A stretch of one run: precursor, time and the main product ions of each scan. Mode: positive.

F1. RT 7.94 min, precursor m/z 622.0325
622.025|100
393.966|19
245.932|17
248.933|11
543.182|11
558.008|11
619.416|10
373.327|9
95.049|9
421.789|9
331.946|8
526.231|8
212.905|8
489.749|8

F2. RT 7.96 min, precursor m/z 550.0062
526.988|100
115.958|35
133.969|22
530.984|16
483.975|16
371.864|15
247.876|14
377.272|14
538.498|14
275.835|13
319.935|13
359.042|13
386.181|13
535.779|13

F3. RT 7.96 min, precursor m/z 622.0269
622.027|100
182.970|16
306.886|12
269.929|11
166.093|9
191.962|9
415.974|9
536.739|8
354.814|8
498.724|8
245.932|8
351.960|8
464.938|8
105.034|7

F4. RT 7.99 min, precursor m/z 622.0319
622.027|100
391.973|32
393.972|25
311.943|21
254.854|19
569.178|19
472.286|18
352.958|17
243.947|16
246.950|16
413.872|16
84.960|15
120.051|15
231.855|15

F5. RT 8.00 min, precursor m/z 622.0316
622.023|100
287.943|20
245.940|12
558.013|12
509.435|11
543.200|11
337.009|11
214.995|10
299.198|10
328.006|10
395.893|10
327.233|10
349.841|10
395.346|10

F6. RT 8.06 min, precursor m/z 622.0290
622.029|100
540.000|18
612.230|11
495.829|11
301.160|10
487.666|10
133.986|10
169.106|10
492.808|9
287.940|9
368.004|9
146.031|8
263.162|8
414.000|8

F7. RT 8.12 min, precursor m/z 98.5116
87.004|100
96.008|79
78.000|14
97.009|13
86.007|10
95.009|8
90.948|6
88.003|3
96.897|3

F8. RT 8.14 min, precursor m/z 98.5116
87.003|100
96.009|37
78.000|12
88.952|6
86.006|4
87.061|3

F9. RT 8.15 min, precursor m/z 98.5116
87.003|100
96.010|73
86.006|15
97.008|14
88.005|8
95.012|8
90.938|5
80.933|4

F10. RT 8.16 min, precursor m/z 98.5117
87.003|100
96.010|50
95.011|12
86.004|12
90.946|12
77.999|4
79.016|4
96.999|4

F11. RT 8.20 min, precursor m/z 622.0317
622.033|100
471.293|12
477.986|11
540.009|11
504.240|10
447.915|9
591.892|9
275.085|8
233.025|7
488.947|7
186.960|7
429.825|7
274.929|7
505.278|7

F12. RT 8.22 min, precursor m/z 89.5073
87.004|100
77.998|24
86.007|3

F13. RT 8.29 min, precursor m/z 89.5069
87.004|100
77.999|5
86.007|4
87.066|3

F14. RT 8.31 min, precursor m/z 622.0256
622.029|100
245.940|13
540.004|13
241.873|13
227.929|12
553.233|12
211.138|12
311.947|11
148.045|10
422.685|10
329.049|9
461.025|9
350.892|9
508.144|9

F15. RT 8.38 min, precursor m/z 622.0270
622.032|100
546.221|22
545.226|20
191.042|15
533.252|15
540.011|14
232.922|14
285.950|14
489.106|13
477.994|12
488.256|12
513.601|12
408.021|12
415.946|12

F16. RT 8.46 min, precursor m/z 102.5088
88.023|100
91.002|84
79.019|67
81.997|48
100.006|32
97.029|26
90.000|21
82.993|17
98.033|17

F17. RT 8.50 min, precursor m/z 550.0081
526.988|100
115.959|25
472.806|15
255.901|14
443.835|13
503.035|12
109.098|11
147.039|11
111.068|11
173.862|10
407.754|10
409.885|10
195.889|10
292.811|10

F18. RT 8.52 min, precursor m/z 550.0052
526.987|100
133.972|14
115.963|12
151.979|12
383.259|11
462.979|11
472.709|11
432.680|10
175.152|9
210.038|9
402.286|9
204.961|9
263.872|9
357.872|8

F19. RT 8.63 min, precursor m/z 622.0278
622.032|100
540.012|24
254.933|18
565.268|15
475.849|13
402.652|10
210.915|9
268.754|9
331.846|9
475.988|9
337.311|8
304.870|8
353.033|8
587.545|8

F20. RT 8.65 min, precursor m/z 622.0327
622.037|100
540.013|23
447.190|19
556.697|19
265.112|18
287.949|18
492.202|16
558.019|16
245.938|15
526.140|15
545.214|15
550.262|14
595.008|14
449.212|13

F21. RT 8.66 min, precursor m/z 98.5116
87.004|100
96.009|34
89.008|10
86.000|9
78.000|9
77.006|7
95.012|7
96.939|6
97.006|5
86.934|5
95.929|3

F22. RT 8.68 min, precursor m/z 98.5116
87.003|100
96.010|59
97.010|21
77.998|15
90.947|9
87.026|5

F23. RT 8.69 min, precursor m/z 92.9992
91.000|100
81.995|10
86.995|7

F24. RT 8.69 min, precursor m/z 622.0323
622.031|100
207.042|22
443.465|16
479.797|15
499.215|15
515.256|15
539.982|14
556.008|14
573.203|13
220.177|13
437.366|13
147.117|12
194.905|12
545.374|12

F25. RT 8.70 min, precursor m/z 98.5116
87.005|100
96.009|100
95.011|13
86.007|12
77.998|6
90.011|6
97.010|5

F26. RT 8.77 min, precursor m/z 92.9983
91.000|100
82.534|10
82.933|10
91.167|4

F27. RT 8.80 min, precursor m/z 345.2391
345.238|100
305.880|9
309.829|9
173.987|8
198.908|8
269.148|8
279.799|8
236.864|8
177.028|8
217.083|8
170.989|7
252.878|7
302.049|7
221.981|7

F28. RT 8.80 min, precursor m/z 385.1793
367.171|100
385.185|35
369.173|16
368.177|16
293.129|9
219.038|7
299.097|7
177.054|6
295.131|6
323.124|6
367.077|6
123.129|6
205.035|6
321.128|6

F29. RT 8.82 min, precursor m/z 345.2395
345.238|100
300.863|22
262.927|16
319.915|16
299.980|12
284.891|12
193.859|11
130.078|10
277.205|9
319.870|9
229.050|9
248.983|9
306.858|9
323.881|9

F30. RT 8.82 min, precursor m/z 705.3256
608.264|100
609.271|30
535.239|13
475.218|12
476.213|11
610.255|9
549.247|8
593.237|6
432.198|5
417.160|4
607.252|4
457.823|4
447.221|4
461.191|4

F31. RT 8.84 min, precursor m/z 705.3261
608.268|100
609.269|35
475.215|23
610.276|21
535.228|15
476.204|13
427.194|11
474.373|10
550.435|9
429.211|8
537.267|8
555.001|8
533.225|8
249.855|7

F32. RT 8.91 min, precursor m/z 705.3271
608.264|100
609.266|32
475.209|20
535.232|19
610.275|14
447.213|11
607.253|7
448.209|6
549.248|6
403.149|6
433.205|6
416.172|5
593.251|5
503.211|5

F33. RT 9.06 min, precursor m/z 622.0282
622.026|100
586.232|12
341.133|11
507.294|11
393.114|10
484.089|10
601.033|10
437.225|9
502.238|9
532.385|9
217.054|8
541.007|8
133.099|8
177.053|8

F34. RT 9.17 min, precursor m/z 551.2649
551.266|100
549.253|15
533.257|9
526.999|8
421.240|6
391.190|5
435.215|4
407.216|4
445.205|4
449.238|3
464.210|3
521.254|3
433.207|3
461.235|3

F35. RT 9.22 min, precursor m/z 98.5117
87.004|100
96.008|38
90.950|13
95.011|12
90.009|8
77.997|7

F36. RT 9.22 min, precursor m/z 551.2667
551.269|100
526.991|15
533.257|12
115.961|11
527.494|10
463.216|8
407.224|6
527.980|5
421.202|5
418.185|5
434.239|5
461.230|5
431.194|5
448.199|5

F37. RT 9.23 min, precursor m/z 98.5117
87.004|100
96.008|44
76.999|7
77.999|6
97.008|6
95.011|6
90.945|5
88.004|3

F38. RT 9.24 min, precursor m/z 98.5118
87.004|100
96.008|62
90.947|11
77.999|9

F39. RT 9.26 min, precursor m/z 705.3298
608.269|100
608.224|18
609.265|17
447.219|15
609.285|14
475.212|13
549.253|11
476.226|10
489.234|10
607.248|10
535.236|10
461.193|9
464.662|9
403.148|9

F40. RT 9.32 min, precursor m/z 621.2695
621.273|100
547.237|11
433.207|10
447.211|9
475.206|7
521.248|7
593.284|7
475.245|6
519.245|6
419.220|5
549.251|5
462.202|5
461.195|5
434.213|4

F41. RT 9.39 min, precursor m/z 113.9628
113.962|100
91.000|30
100.005|15
90.948|14
108.957|10
100.943|9
103.006|8
101.004|6
104.008|6
111.897|6
91.997|5
89.965|5

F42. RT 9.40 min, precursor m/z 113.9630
113.962|100
90.946|33
91.002|28
81.996|16
100.942|15
91.999|9
100.016|8
94.008|6
82.995|5
103.015|5
86.054|4
107.963|3

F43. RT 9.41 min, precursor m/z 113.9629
113.963|100
91.001|67
90.947|27
100.005|24
104.007|15
82.997|9
108.958|8
102.006|6
100.939|4

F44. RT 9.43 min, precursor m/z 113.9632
113.963|100
91.002|57
90.946|27
103.010|20
100.943|12
102.010|8
81.994|5
103.945|5
92.001|5
111.016|4
108.960|4
100.008|4
100.929|3
105.935|3

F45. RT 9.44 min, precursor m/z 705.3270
608.265|100
609.265|44
535.238|15
476.212|13
447.220|12
475.218|10
549.251|10
607.251|9
610.270|8
461.193|7
536.231|7
503.217|7
608.134|6
608.202|5

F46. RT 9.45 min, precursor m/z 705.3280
608.263|100
609.269|31
535.235|12
475.212|11
610.269|8
580.266|6
607.257|6
476.215|5
593.248|4
611.266|4
536.219|3
95.080|3
549.247|3
447.219|3

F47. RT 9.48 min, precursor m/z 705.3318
608.263|100
535.237|33
609.268|21
610.278|14
548.252|10
427.811|9
536.241|9
607.251|9
338.057|8
432.198|8
477.226|8
247.100|7
475.211|7
645.923|6

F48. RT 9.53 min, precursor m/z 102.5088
91.001|100
100.007|31
97.029|25
80.932|22
91.997|22

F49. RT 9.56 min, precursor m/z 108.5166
87.003|100
96.008|39
77.996|19
86.008|17
90.945|9
95.010|8
98.950|8
97.954|7
80.940|6
85.974|6
100.122|4

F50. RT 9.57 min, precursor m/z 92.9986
91.001|100
81.996|12
86.993|11

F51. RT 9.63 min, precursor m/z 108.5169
87.004|100
96.009|58
86.007|29
98.012|26
99.946|13
77.998|13
80.939|12
98.942|9
95.033|7
99.010|7
95.011|6

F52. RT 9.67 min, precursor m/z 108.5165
87.004|100
96.009|56
98.951|19
86.007|10
98.017|10
95.012|7
104.014|6
96.067|5
86.976|5
89.009|5
98.937|5
103.968|5
97.955|4
99.947|3

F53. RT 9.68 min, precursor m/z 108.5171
87.003|100
96.008|79
86.005|46
98.952|20
78.003|19
99.013|13
82.994|11
98.009|10
80.930|10
105.015|9
99.947|8
95.011|7

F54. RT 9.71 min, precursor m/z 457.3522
457.351|100
384.795|10
163.148|9
169.948|9
189.020|8
296.905|8
201.981|8
384.958|8
390.869|8
408.856|8
417.826|8
411.841|7
434.201|7
343.349|7

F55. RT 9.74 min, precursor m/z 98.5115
96.009|100
87.003|98
96.096|17
97.011|12

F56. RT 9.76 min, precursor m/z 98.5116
87.005|100
96.009|94
95.070|12
90.948|11
95.010|11
97.010|8

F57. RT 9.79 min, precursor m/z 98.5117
87.003|100
96.009|79
78.001|11
90.946|9

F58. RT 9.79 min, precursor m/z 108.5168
87.004|100
96.008|34
98.951|21
86.006|15
97.010|8
95.006|8
98.010|8
99.948|7
80.931|4

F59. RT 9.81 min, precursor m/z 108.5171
87.004|100
96.009|56
98.014|29
77.998|23
95.010|16
98.951|11
105.954|10
86.006|10
105.013|10
97.008|9
90.947|8
85.941|6

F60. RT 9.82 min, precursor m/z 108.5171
87.004|100
77.999|44
86.007|42
95.011|22
96.008|22
105.014|20
100.010|12
98.011|11
95.966|10
99.948|9
80.923|8
98.949|6
96.055|5
96.107|5

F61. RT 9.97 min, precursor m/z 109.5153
87.003|100
96.009|61
98.011|21
88.006|18
99.951|11
98.949|10
86.007|9
78.997|9
77.999|8
98.869|7
105.016|6
91.048|4
98.936|4

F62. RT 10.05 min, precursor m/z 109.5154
87.003|100
96.009|30
77.999|21
97.012|15
98.015|14
99.013|14
82.001|12
86.004|10
98.948|7
95.011|7
105.009|6
82.044|5
105.983|5
99.954|5

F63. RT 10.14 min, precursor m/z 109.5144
87.004|100
96.008|59
77.999|47
98.015|46
97.009|21
90.947|15
80.937|11
99.952|10
100.951|10
99.923|9
99.011|9
94.905|6
87.060|5
98.950|4

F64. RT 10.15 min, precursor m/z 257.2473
257.250|100
131.106|14
177.066|11
215.005|10
234.986|9
115.112|9
157.935|8
191.972|8
97.068|7
155.974|7
117.084|7
209.992|7
187.174|6
121.101|6

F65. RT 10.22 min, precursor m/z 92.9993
91.001|100
81.997|46

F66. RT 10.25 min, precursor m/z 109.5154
87.003|100
96.008|55
77.998|30
98.013|18
106.031|17
78.999|13
97.010|11
98.948|11
90.949|10
99.936|8
105.013|7
80.939|6

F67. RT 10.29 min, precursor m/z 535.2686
535.270|100
419.216|14
447.226|11
405.217|10
507.277|10
222.952|9
283.031|7
370.847|7
391.195|7
404.191|6
448.243|6
419.125|6
433.241|6
337.275|5

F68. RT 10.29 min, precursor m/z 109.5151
87.003|100
98.949|66
96.008|45
77.997|28
97.030|18
80.927|15
88.007|15
99.012|14
86.004|14
97.009|13
89.007|12
98.015|11
80.939|10
90.946|8

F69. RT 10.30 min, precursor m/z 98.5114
96.010|100
87.005|45
97.008|20
87.961|13
88.004|13

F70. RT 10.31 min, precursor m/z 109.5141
87.004|100
88.002|28
97.032|19
99.948|17
99.012|14
106.013|14
80.940|13
96.015|13
107.017|11
97.008|10
98.002|10
98.949|10
100.949|9
98.015|8

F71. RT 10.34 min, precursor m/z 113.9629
113.965|100
101.006|54
91.000|54
81.994|17
99.006|16
108.010|14
103.010|11
90.948|10
82.054|7
100.944|7

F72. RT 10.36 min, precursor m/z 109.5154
87.004|100
96.011|27
77.999|26
86.006|26
98.015|19
87.120|14
80.939|12
99.014|11
97.007|11
105.005|10
88.003|9
98.948|8
99.001|8
105.137|6

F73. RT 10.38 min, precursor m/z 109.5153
96.010|100
87.002|97
98.012|53
80.940|34
97.012|29
99.946|27
98.949|25
99.010|23
106.014|16
82.940|14
98.865|12

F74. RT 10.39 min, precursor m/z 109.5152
87.004|100
96.008|51
80.938|25
86.009|23
77.999|19
98.020|18
98.948|17
99.014|17
105.012|17
99.946|12
97.012|11
88.006|10

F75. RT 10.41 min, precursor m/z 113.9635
103.008|100
91.999|98
91.001|79
102.009|76
113.963|70
81.995|57
104.008|46
100.007|39
93.000|23
90.945|22
107.963|15
89.950|14
111.018|12

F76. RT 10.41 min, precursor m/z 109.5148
96.009|100
87.005|69
106.015|59
77.998|49
88.004|46
96.997|20
98.012|19
78.999|15
98.946|15
100.138|8

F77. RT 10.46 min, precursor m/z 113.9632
91.001|100
113.964|59
91.999|48
90.947|38
81.995|27
104.007|25
100.005|20
108.957|20
102.008|13
106.863|11
108.013|8
89.951|7
92.942|7
92.110|6

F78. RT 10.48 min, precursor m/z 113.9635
91.001|100
113.963|52
103.010|35
100.006|20
90.947|19
101.009|14
91.995|13
100.945|13
102.007|13
104.005|13
104.878|12
107.971|9
112.013|6
92.017|5

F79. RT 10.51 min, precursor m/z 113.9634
91.000|100
91.999|29
113.965|28
101.003|21
102.013|20
89.951|18
81.002|14
99.005|14
100.006|13
81.997|13
99.946|13
103.007|13
98.896|9

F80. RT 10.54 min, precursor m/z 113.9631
91.001|100
113.967|100
103.009|76
102.009|64
104.009|60
90.948|43
81.996|38
90.981|35
110.013|28
93.005|27

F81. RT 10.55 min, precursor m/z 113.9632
91.001|100
113.962|71
102.009|44
103.010|40
100.005|24
91.072|20
112.015|13
101.003|13
90.945|11
82.992|11
100.942|11
91.998|10
99.946|9
81.992|9

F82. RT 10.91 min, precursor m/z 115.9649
92.000|100
92.998|100
104.008|82
115.964|67
101.004|64
92.067|36
102.002|34
83.992|18

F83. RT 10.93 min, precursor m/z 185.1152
185.117|100
179.945|17
125.070|12
144.910|11
83.090|9
163.965|8
161.972|7
163.987|7
144.957|7
160.979|7
106.950|7
123.972|6
179.977|6
113.957|5

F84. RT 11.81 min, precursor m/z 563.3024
563.301|100
447.214|15
535.317|12
435.244|11
405.207|9
419.222|8
418.188|7
448.225|6
403.189|6
420.239|5
356.934|5
282.278|5
378.198|4
474.246|4

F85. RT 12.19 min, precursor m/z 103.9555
92.020|100
102.001|61
92.993|52

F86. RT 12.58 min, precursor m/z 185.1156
185.115|100
162.996|21
163.991|12
179.977|7
150.976|6
132.956|6
143.049|5
178.991|5
116.946|5
161.970|5
116.970|4
132.970|4
143.080|4
161.945|4

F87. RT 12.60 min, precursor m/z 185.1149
185.114|100
161.971|23
162.996|18
163.988|15
150.977|10
164.989|9
171.161|7
125.024|6
114.973|5
143.951|5

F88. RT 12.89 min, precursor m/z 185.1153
185.114|100
161.967|25
123.082|13
179.980|12
169.027|11
162.991|11
115.970|11
172.988|10
132.971|8
143.961|8
150.974|8
166.056|8
121.965|7
135.968|7

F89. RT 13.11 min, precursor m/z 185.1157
185.115|100
162.990|15
117.988|15
121.969|10
165.997|9
143.956|9
173.967|9
181.110|8
132.969|7
173.984|6
161.967|5
163.987|5
153.090|5

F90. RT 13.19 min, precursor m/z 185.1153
185.115|100
162.993|13
122.969|9
116.953|7
133.977|6
143.962|6
130.953|6
121.964|5
163.992|5
127.977|3

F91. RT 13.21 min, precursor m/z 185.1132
185.114|100
163.990|16
115.961|9
144.981|6
161.965|5

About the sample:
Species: Citrus sinensis
MS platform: maXis 4G
Study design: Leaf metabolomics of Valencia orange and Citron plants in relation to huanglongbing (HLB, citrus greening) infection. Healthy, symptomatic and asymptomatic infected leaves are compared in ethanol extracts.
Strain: Valencia orange
Material: leaf
Extract: ethanol
Study: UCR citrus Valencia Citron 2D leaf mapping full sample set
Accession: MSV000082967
